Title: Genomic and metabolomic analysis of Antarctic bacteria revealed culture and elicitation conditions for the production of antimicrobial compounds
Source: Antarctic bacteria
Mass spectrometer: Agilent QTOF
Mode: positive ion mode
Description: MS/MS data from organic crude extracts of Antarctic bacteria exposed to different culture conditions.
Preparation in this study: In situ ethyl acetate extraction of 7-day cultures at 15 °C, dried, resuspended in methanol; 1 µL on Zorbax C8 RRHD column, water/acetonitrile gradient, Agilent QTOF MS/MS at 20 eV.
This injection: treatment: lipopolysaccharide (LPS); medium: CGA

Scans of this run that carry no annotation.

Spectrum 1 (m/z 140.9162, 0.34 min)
up to 5%:
68.934	112.929
5 to 25%:
63.926	112.907	113.904
25 to 60%:
95.918
over 60%:
56.964

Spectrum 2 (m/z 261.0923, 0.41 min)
5 to 25%:
51.022	81.069	87.003
25 to 60%:
65.034	258.237
over 60%:
56.965

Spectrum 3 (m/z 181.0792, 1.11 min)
up to 5%:
50.009	52.930	102.037	110.993	124.022	125.006	128.032
5 to 25%:
52.024	52.996	53.031	55.012	63.016	65.031	76.022	78.035	79.017	86.003	88.015	90.035	91.042	98.003	99.006	113.026	125.026	127.021	152.027
25 to 60%:
74.005	75.014	89.028	101.026
over 60%:
51.017	77.030

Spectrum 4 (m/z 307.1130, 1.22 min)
5 to 25%:
51.934	56.935	67.047	81.926	91.049	92.045	95.943	96.045	97.070	97.921	119.960	140.016
25 to 60%:
77.029	103.043	123.039	126.029	153.010
over 60%:
70.058

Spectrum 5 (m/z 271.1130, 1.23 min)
up to 5%:
85.001
5 to 25%:
55.930	68.040	110.043	112.014	114.003	139.001	160.098	165.126
25 to 60%:
55.011	60.977	61.987	69.976	70.019	70.054	79.040	89.031	100.925	115.039	178.044
over 60%:
72.926	110.003

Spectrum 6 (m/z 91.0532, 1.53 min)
up to 5%:
62.009	73.000
5 to 25%:
51.014	59.992	60.998
over 60%:
50.009

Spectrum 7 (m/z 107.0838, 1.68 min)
up to 5%:
73.006
5 to 25%:
54.937	65.038	74.016	80.046
25 to 60%:
55.934	61.006	62.015	77.040
over 60%:
50.015	51.022

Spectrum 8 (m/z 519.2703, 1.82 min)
5 to 25%:
55.051	131.083	139.005	141.061	153.018	199.145	223.144	225.158
25 to 60%:
55.016	79.051	91.053	92.054	101.057	109.060	123.078	128.057	135.041	145.098	155.082	157.098	159.080	180.095	183.109	195.114	211.127	241.078	242.195	319.140	353.197	359.171	408.207	506.756
over 60%:
81.068	105.071	119.088	213.156

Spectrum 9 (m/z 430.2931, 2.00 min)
5 to 25%:
56.052	69.065	76.030	94.059	129.055	130.061	141.053	142.063	143.071	155.068	156.071	158.089	165.052	167.071	169.081	171.097	181.082	185.113	211.125
25 to 60%:
67.047	77.032	93.058	117.058	128.047	131.070	145.083	157.084	159.098
over 60%:
55.047	79.045	81.061	91.044	95.075	105.061	107.073	119.072

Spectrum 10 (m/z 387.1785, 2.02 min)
up to 5%:
51.017	78.036	80.048
5 to 25%:
91.044	93.059	103.044	106.062
25 to 60%:
77.030	79.045
over 60%:
105.058

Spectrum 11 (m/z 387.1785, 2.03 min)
up to 5%:
65.031	69.027	78.034
5 to 25%:
91.045	93.060	103.043	106.062
25 to 60%:
77.030	79.046
over 60%:
105.059

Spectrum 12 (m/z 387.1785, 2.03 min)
up to 5%:
51.017	65.030	93.060	104.047
5 to 25%:
91.044	103.042	106.062
25 to 60%:
77.030	79.045
over 60%:
105.058

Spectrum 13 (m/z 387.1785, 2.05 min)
up to 5%:
51.017	55.049	57.026	65.030	90.034
5 to 25%:
78.034	91.044	106.059
25 to 60%:
77.030	79.045	103.042
over 60%:
105.058

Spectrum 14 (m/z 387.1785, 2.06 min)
up to 5%:
78.034	93.061	117.045	117.055
5 to 25%:
91.044	103.044	106.062
25 to 60%:
79.046
over 60%:
77.030	105.059

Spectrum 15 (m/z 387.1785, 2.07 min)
up to 5%:
55.015	57.069	93.068
5 to 25%:
91.054	106.074
25 to 60%:
77.038	79.053	103.052
over 60%:
105.069

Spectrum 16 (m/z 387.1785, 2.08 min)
up to 5%:
51.032	55.063	85.045
5 to 25%:
78.058	91.070	106.091
25 to 60%:
79.068	103.072
over 60%:
77.052	105.089

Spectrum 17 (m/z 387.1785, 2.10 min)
up to 5%:
93.086
5 to 25%:
78.055	80.071	91.069	103.073	106.090
25 to 60%:
77.051	79.068
over 60%:
105.088

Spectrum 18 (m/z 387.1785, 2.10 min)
up to 5%:
55.065	78.054
5 to 25%:
51.031	91.070	103.073	106.093
25 to 60%:
77.052	79.068
over 60%:
105.088

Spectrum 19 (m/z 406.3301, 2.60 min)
5 to 25%:
57.081	65.050	70.078	88.091	92.073
over 60%:
91.070

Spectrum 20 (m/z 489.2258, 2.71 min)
up to 5%:
119.048
5 to 25%:
77.038	79.053	91.054	103.053	106.071
over 60%:
105.070

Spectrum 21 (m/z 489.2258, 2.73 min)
up to 5%:
91.045	103.043
5 to 25%:
77.030	79.045	106.061	119.034
over 60%:
105.059

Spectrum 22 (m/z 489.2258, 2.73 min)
up to 5%:
57.033	119.050
5 to 25%:
77.038	79.053	91.053	103.055	106.074
over 60%:
105.069

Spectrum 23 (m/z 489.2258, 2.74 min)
up to 5%:
119.046
5 to 25%:
77.038	79.054	91.053	103.053	106.072
over 60%:
105.069
